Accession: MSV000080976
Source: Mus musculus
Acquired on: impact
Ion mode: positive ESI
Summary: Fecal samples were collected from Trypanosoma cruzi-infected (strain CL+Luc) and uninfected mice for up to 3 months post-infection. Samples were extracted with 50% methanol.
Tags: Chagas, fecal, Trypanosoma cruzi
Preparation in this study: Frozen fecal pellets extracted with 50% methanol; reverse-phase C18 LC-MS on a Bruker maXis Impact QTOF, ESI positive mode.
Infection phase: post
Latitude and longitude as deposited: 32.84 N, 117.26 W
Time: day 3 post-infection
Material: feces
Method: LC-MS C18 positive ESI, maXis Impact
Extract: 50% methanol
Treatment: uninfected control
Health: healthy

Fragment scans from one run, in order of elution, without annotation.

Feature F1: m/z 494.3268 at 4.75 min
> 20 % | 245.157,258.187,287.167,312.197,313.186,330.210,376.213
≤ 20 % | 133.070,134.063,136.079,151.115,161.064,165.058,174.092,182.085,267.177,304.190,323.166,331.083,331.210,395.262,412.286

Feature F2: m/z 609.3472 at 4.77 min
> 20 % | 180.105,303.173,484.245
≤ 20 % | 124.079,164.073,181.108,182.084,287.141,304.176,317.151,361.177,485.247

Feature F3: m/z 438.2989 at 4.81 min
> 20 % | 85.033,123.048,131.074,249.188,277.182
≤ 20 % | 103.079,124.051,137.063,144.106,145.107,149.064,163.080,250.190,253.197,278.186,295.194,315.164,379.213,380.214,381.315,382.321,419.243

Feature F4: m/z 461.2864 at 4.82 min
> 20 % | 389.252,390.256
≤ 20 % | 331.212,391.258

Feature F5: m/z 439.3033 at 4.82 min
> 20 % | 85.033,103.079,123.048,131.074,277.182
≤ 20 % | 59.055,117.095,132.077,137.063,144.046,144.105,145.104,149.062,163.080,177.057,249.187,253.197,278.186,315.159,379.212,382.321,400.332

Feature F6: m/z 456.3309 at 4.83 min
> 20 % | 103.079,131.074,389.253
≤ 20 % | 85.069,110.074,117.094,126.025,132.077,156.079,175.138,189.114,408.321,454.329

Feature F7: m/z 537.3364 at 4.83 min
> 20 % | 85.033,126.025,287.224,358.205,412.309,413.311
≤ 20 % | 109.106,121.104,132.105,144.105,149.135,223.209,251.179,283.166,325.240,353.236,355.267,376.217,382.322,400.334,411.322,535.309

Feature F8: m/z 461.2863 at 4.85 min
> 20 % | 389.253,390.256
≤ 20 % | 391.259

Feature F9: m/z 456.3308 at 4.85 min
> 20 % | 103.079,131.074,389.253
≤ 20 % | 117.094,132.078,175.137,189.116,369.196,454.326

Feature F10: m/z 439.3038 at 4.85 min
> 20 % | 103.079,131.074,137.063,308.070,351.088
≤ 20 % | 85.033,85.070,123.048,132.077,138.065,151.080,177.057,179.074,249.189,250.144,267.172,277.181,309.075,325.110,382.324,422.163,437.249

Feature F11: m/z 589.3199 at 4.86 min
> 20 % | 421.238,464.220,465.226,466.233
≤ 20 % | 299.141,301.157,333.186,346.194,347.196,348.209,349.212,392.199,393.203,405.206,406.214,407.217,422.241,447.217,448.219,467.237

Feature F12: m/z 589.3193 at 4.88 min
> 20 % | 348.209,421.238,464.220,465.226,466.233
≤ 20 % | 299.141,300.143,301.157,333.186,343.168,346.193,349.212,392.198,393.203,405.206,406.215,407.218,422.241,447.216,448.220,467.238,468.241

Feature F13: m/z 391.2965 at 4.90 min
> 20 % | 105.073,107.089,119.089,133.104,145.104,147.120,159.120,161.136,199.152,207.141,211.150,213.166,247.172,261.187,353.251,355.264,356.267,373.276
≤ 20 % | 175.151,231.177,232.172,259.171

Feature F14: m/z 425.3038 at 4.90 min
> 20 % | 353.248,354.251,371.260
≤ 20 % | 145.104,157.104,159.118,183.120,185.135,197.135,199.151,211.152,225.166,243.140,245.157,253.196,259.172,271.172,299.202,311.202,355.260,372.264,373.274

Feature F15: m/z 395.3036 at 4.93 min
> 20 % | 88.080,109.104,135.084,147.084,151.077,157.104,161.100,163.079,171.120,175.077,175.115,185.099,203.110,227.180,245.193,255.178,273.187,330.244,331.246,359.271,360.257,377.280

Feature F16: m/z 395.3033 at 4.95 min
> 20 % | 70.070,109.105,123.120,129.073,147.083,151.078,157.105,161.099,163.078,175.079,175.115,185.099,203.109,227.182,245.192,255.177,273.187,330.245,331.249,359.272,360.257,377.282

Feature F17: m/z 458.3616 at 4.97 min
> 20 % | 85.032,131.074,387.235,389.253
≤ 20 % | 81.075,95.089,107.089,109.105,121.105,123.120,135.121,137.135,139.115,144.106,145.105,147.118,153.131,155.110,161.135,261.223,279.234,390.258

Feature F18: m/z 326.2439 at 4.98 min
> 20 % | 86.101,93.073,107.089,132.105,133.105,135.120,149.135,159.120,324.234
≤ 20 % | 79.059,81.073,83.053,91.057,105.074,117.073,119.089,121.105,131.088,135.083,151.114,153.130,177.130

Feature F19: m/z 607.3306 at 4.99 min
> 20 % | 148.079,166.089,291.172
≤ 20 % | 148.008,149.083,150.094,167.092,168.104,180.106,273.162,274.164,275.177,292.176,293.186,357.146,359.162,464.220,482.229,483.233,484.243

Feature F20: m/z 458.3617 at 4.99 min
> 20 % | 389.252
≤ 20 % | 81.075,85.032,86.102,107.088,109.106,131.071,132.105,133.106,135.121,144.104,147.120,149.137,159.120,177.131,279.231,337.122,355.263,387.241,390.258,427.195,445.207

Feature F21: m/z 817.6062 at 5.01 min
> 20 % | 355.265,356.268,373.275
≤ 20 % | 159.120,161.136,313.219,319.244,337.255,338.258,343.265,357.271,374.279,375.282,391.286

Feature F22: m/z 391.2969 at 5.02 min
> 20 % | 133.105,135.120,147.120,159.120,161.136,173.135,355.265,356.268
≤ 20 % | 105.073,107.089,119.089,121.104,145.104,149.135,177.130,185.135,193.126,195.140,199.150,213.167,254.204,337.254

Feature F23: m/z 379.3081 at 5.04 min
> 20 % | 147.084,151.078,161.099,163.078,175.078,175.115,245.192,273.187,344.260,361.286
≤ 20 % | 81.074,135.084,157.104,171.119,185.099,189.094,203.109,227.182,255.176,290.213,345.263,362.289

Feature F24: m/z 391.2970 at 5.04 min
> 20 % | 119.089,121.105,133.104,135.120,145.104,147.120,159.120,161.135,173.135,213.166,337.254,355.265,356.268
≤ 20 % | 95.089,107.089,131.089,149.136,175.152,177.130,185.135,195.140,199.151

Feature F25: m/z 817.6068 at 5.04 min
> 20 % | 355.265,356.268,373.275
≤ 20 % | 159.120,161.135,247.172,313.218,319.243,337.255,338.256,353.248,357.271,371.259,374.279,375.281,379.296,391.285

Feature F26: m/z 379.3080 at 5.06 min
> 20 % | 147.084,151.078,161.099,163.078,175.078,175.115,245.192,255.176,273.187,344.260,361.286
≤ 20 % | 81.074,135.083,157.104,171.119,185.099,189.093,203.109,227.181,290.214,345.263,362.288

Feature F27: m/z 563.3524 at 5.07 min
> 20 % | 126.025,277.218,438.322,439.326
≤ 20 % | 85.032,95.089,121.104,135.120,144.105,147.121,149.135,162.115,241.195,259.208,278.222,361.237,379.250,384.220,402.233,403.236,437.339,440.328

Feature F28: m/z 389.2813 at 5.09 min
> 20 % | 133.104,143.088,145.104,147.120,157.105,159.120,185.135,197.135,227.146,245.156,317.228,335.238,353.249,354.253,355.264,371.259
≤ 20 % | 175.115,183.119,199.150,209.135,225.166,271.172

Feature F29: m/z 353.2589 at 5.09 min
> 20 % | 143.089,145.104,157.104,169.104,170.111,171.119,183.120,185.135,196.128,197.135,199.150,209.135,225.167,227.145,235.150,245.156,253.161,271.172,285.188,297.187,317.228,335.238

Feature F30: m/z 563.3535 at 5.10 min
> 20 % | 126.025,277.218,438.323,439.325
≤ 20 % | 85.033,95.089,107.089,121.104,135.120,137.098,144.104,161.136,162.116,259.207,278.221,361.237,379.249,380.254,384.221,402.231,437.338,561.335
